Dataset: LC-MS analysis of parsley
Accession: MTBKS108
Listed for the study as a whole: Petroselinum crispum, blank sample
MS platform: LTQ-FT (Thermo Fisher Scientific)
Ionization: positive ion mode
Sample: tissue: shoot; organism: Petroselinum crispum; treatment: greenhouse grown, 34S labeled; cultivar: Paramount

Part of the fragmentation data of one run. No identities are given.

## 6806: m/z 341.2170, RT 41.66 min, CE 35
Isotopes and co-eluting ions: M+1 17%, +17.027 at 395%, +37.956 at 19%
(103.0221 4675);(132.9429 5410);(146.9920 10000);(176.9719 4053);(191.0006 887)
(207.0575 3379);(208.1261 3552);(209.1355 234);(220.9954 1852);(234.9851 619)
(253.1621 3047);(265.1426 879);(297.1930 1887);(309.1506 279);(323.0506 639)

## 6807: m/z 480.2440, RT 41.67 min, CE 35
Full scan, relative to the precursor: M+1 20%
(150.9113 3022);(154.9491 675);(168.9761 1444);(236.9909 714);(241.1337 649)
(246.0559 682);(258.8010 1414);(293.7616 1722);(295.0607 1705);(301.0704 10000)
(316.2563 1093);(318.3749 1465);(330.0211 944);(330.8541 2468);(347.2154 956)
(348.2825 784);(350.9603 700);(358.9803 854);(360.7078 1516);(398.2493 1383)
(406.8709 640);(413.1913 878);(423.1693 724);(436.4934 715);(444.4646 1121)
(445.1288 1393);(462.0777 6113);(462.9672 1697)

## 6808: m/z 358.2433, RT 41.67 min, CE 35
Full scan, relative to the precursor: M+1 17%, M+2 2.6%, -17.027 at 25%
(203.0819 253);(340.4010 468);(342.1204 10000)

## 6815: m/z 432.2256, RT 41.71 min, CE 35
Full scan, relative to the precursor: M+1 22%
(379.0553 10000);(396.3142 1891);(396.9582 8008);(415.1813 245)

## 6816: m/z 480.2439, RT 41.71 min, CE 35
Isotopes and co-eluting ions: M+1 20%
(151.0692 2942);(168.9477 4001);(197.2051 594);(258.2802 728);(259.0174 2008)
(264.1765 720);(294.8252 6313);(301.1510 10000);(305.0255 836);(316.0959 833)
(317.2723 1066);(318.3233 719);(348.2724 1022);(348.9777 833);(351.3173 786)
(357.1052 959);(359.0848 962);(384.4688 641);(418.0483 1135);(423.2043 905)
(427.6592 711);(437.1004 1453);(443.2460 556);(456.8040 622);(462.2620 9673)
(463.2032 919);(464.3017 807);(471.3788 1047)

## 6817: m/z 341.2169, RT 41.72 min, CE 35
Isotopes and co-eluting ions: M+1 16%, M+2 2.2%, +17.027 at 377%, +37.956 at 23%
(102.9663 4985);(133.0166 5376);(147.0053 10000);(177.0815 4478);(191.0109 1260)
(207.0039 2122);(208.1484 2522);(209.2246 338);(221.0326 1639);(234.9381 610)
(253.1167 2458);(265.0583 1075);(278.9050 218);(297.0955 2365);(309.1639 318)
(323.2035 898)

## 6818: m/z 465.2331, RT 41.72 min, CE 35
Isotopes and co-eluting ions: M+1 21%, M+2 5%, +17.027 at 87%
(138.9086 200);(275.0387 277);(285.3523 555);(287.2245 360);(301.0839 740)
(303.0341 10000);(315.0456 294);(323.2446 209);(327.2455 539);(345.0737 412)
(349.1345 213);(369.1902 979);(393.2784 755);(399.1132 252);(407.2811 2698)
(408.2762 258);(411.1759 570);(421.1459 288);(429.1187 1266);(435.3696 989)
(447.1433 3589)

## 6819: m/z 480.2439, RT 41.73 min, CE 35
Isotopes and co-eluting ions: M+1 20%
(197.1603 1587);(251.0161 682);(283.2557 613);(284.9626 404);(301.1635 833)
(303.2026 8184);(320.2752 654);(324.9956 439);(327.9487 829);(333.1609 725)
(341.1606 2343);(359.2410 832);(375.0411 544);(378.0284 660);(398.2773 463)
(407.2395 4399);(407.9704 503);(420.3942 440);(421.1801 536);(436.7922 606)
(438.2677 1256);(439.3698 703);(446.3180 945);(452.0457 439);(464.1555 10000)
(465.2471 2006);(472.9934 1361);(473.7889 822)

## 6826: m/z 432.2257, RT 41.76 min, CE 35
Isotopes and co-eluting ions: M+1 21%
(379.0114 10000);(396.2200 1274);(397.0261 7983)

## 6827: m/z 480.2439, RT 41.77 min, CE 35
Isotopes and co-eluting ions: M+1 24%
(151.0952 2097);(168.8786 2491);(187.0814 491);(197.1139 641);(239.1760 562)
(258.2123 1077);(258.8798 3359);(265.1239 801);(277.1257 381);(283.0582 388)
(294.2890 1068);(294.9572 8560);(301.1910 4468);(305.1653 870);(317.8172 1175)
(329.6534 468);(330.7319 1797);(334.2998 523);(347.2047 2083);(351.2968 1039)
(359.2274 491);(376.2430 639);(389.3247 530);(414.3978 432);(420.4285 928)
(457.3715 451);(462.1175 10000);(463.2841 3223)

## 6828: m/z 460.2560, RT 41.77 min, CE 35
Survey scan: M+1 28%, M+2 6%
(203.0145 469);(249.0313 219);(378.9659 10000);(396.9253 1163);(424.8555 304)
(442.4144 242);(443.2823 627)

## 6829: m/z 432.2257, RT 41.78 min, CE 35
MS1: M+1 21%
(209.1133 589);(229.0789 6401);(247.0976 1210);(255.2007 1356);(259.3026 690)
(271.1603 10000);(272.1405 677);(290.2160 817);(299.0188 1444);(313.1090 1133)
(317.1119 3862);(326.8084 894);(329.3250 1044);(336.2176 1173);(341.1711 1177)
(343.2769 1837);(361.1565 640);(371.2169 822);(380.0943 1907);(380.7986 2358)
(385.1782 726);(387.0906 717);(397.6555 2793);(400.9634 1376);(403.3896 670)
(415.3342 3135);(416.3576 1492);(423.9608 2201)

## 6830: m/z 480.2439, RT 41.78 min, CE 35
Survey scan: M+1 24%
(136.8253 422);(195.0372 458);(197.1252 663);(251.0409 869);(284.1047 465)
(292.2723 521);(302.3238 839);(303.2811 5474);(319.2827 444);(320.2432 526)
(350.2419 1339);(354.2915 445);(359.1478 1105);(363.3148 429);(375.2839 639)
(377.9757 789);(398.0131 2180);(402.3582 418);(406.2611 931);(416.3311 2283)
(418.8703 748);(438.3576 419);(445.8415 995);(464.1761 10000);(465.3257 999)
(466.5373 666);(473.1380 2646);(473.8272 714)

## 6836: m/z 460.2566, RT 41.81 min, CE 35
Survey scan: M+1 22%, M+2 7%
(203.0837 519);(249.0268 200);(378.9981 10000);(396.3827 229);(397.0768 958)
(425.1495 345);(442.4929 236);(443.2868 357)

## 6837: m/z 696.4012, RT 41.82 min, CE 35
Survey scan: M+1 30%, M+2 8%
(265.1144 246);(309.0618 307);(429.1884 300);(473.2443 348);(517.1633 10000)

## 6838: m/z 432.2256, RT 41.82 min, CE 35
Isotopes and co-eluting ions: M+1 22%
(127.0653 1504);(192.7881 705);(207.2326 1300);(215.2608 797);(228.8171 3220)
(243.2813 549);(244.9668 934);(252.9833 1105);(271.2996 3665);(271.9456 593)
(275.1461 651);(277.1779 2019);(311.1731 797);(317.1642 5811);(343.2470 525)
(344.2005 1494);(359.4080 632);(368.1427 1573);(370.3235 1017);(371.9429 776)
(378.7586 729);(380.1132 6851);(397.3085 9907);(398.1493 4478);(401.1245 1180)
(405.1813 956);(414.0016 1339);(415.3487 10000)

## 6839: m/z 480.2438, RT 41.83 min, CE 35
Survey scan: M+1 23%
(283.2870 271);(301.2453 620);(302.0277 463);(316.2726 200);(318.0986 214)
(319.2018 1003);(331.3862 360);(335.1358 331);(352.1010 494);(381.4445 648)
(419.4920 288);(420.3546 1417);(435.0758 347);(437.4853 700);(445.1359 1201)
(446.5354 443);(463.1573 10000);(464.0311 513)

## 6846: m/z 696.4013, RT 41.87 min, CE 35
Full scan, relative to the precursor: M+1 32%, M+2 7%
(265.2365 255);(309.0538 310);(353.1856 229);(429.1926 295);(473.2036 303)
(516.6653 739);(517.2678 10000)

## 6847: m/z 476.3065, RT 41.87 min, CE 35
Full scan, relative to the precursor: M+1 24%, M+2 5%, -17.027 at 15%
(385.3015 996);(459.2080 10000)

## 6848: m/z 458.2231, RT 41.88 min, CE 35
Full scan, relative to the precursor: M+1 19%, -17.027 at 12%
(144.9796 438);(162.9396 1354);(264.9266 534);(279.2189 389);(303.1096 579)
(320.1153 1294);(320.9160 7803);(325.0548 1013);(338.7379 10000);(414.3503 270)
(422.3842 271);(440.2021 1627);(441.0813 547)

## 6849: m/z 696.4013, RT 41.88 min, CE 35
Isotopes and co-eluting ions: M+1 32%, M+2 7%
(309.1671 218);(429.2269 244);(473.3143 213);(517.1663 10000);(518.2234 436)

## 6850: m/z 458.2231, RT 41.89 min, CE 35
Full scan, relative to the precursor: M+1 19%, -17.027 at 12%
(203.0959 421);(248.9761 250);(378.9382 10000);(396.9333 1202);(406.9223 364)
(425.0777 948);(442.2553 388);(443.1617 364)

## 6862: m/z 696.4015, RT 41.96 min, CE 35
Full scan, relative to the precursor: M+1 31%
(265.0667 250);(309.1074 340);(429.2668 308);(473.2203 277);(517.1930 10000)

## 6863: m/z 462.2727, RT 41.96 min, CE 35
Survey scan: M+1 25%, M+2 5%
(190.9713 227);(366.9872 408);(409.0251 10000)

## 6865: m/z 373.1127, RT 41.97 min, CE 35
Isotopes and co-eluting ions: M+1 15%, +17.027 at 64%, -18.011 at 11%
(146.0857 1093);(153.1319 1091);(178.8387 565);(183.1786 741);(186.8937 623)
(190.1331 681);(197.0770 692);(208.1294 947);(211.0021 3276);(223.1998 1032)
(263.1660 1809);(275.2027 2042);(279.1671 743);(299.1514 2462);(310.1118 1033)
(312.7354 4485);(315.3395 864);(317.0115 2532);(319.1749 834);(324.9819 799)
(327.0128 1140);(329.2400 2388);(330.3492 858);(337.0583 3013);(341.1212 2866)
(354.1132 2681);(355.1719 10000);(357.1324 972)

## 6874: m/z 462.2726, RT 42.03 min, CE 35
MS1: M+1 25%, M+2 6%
(367.0801 433);(409.0084 10000)

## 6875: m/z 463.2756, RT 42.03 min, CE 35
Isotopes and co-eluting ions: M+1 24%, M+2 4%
(301.1317 3113);(368.0475 381);(409.9958 10000)

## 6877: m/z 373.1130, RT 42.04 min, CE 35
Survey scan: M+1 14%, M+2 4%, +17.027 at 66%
(137.1048 355);(180.0716 600);(211.0997 371);(247.0051 416);(249.1213 1262)
(250.1378 524);(267.1463 997);(282.9913 323);(286.9870 539);(297.0383 506)
(299.2078 722);(310.1997 833);(312.2814 1515);(323.1667 693);(327.1118 417)
(336.9577 1394);(338.0004 478);(341.3527 1812);(353.1452 354);(355.0642 10000)
(357.1873 741);(364.1286 1517)

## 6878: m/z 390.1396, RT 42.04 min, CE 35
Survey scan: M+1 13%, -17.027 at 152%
(142.0565 3682);(147.9661 1020);(165.9710 861);(190.0948 944);(195.9956 1409)
(208.2259 1432);(213.1534 785);(217.2226 1594);(221.1620 956);(242.1892 780)
(287.3478 1433);(298.7952 1150);(301.3660 1713);(307.2735 5337);(314.3861 939)
(315.2615 1078);(324.2958 2529);(333.1533 2002);(344.3403 2986);(346.3300 6270)
(359.2316 2546);(363.2675 5493);(368.3529 1736);(371.1889 2323);(372.2231 10000)
(374.1199 3193);(376.3252 1025);(380.8595 3767)

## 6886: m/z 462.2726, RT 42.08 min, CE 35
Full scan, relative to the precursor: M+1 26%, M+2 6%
(367.0898 391);(409.0183 10000)
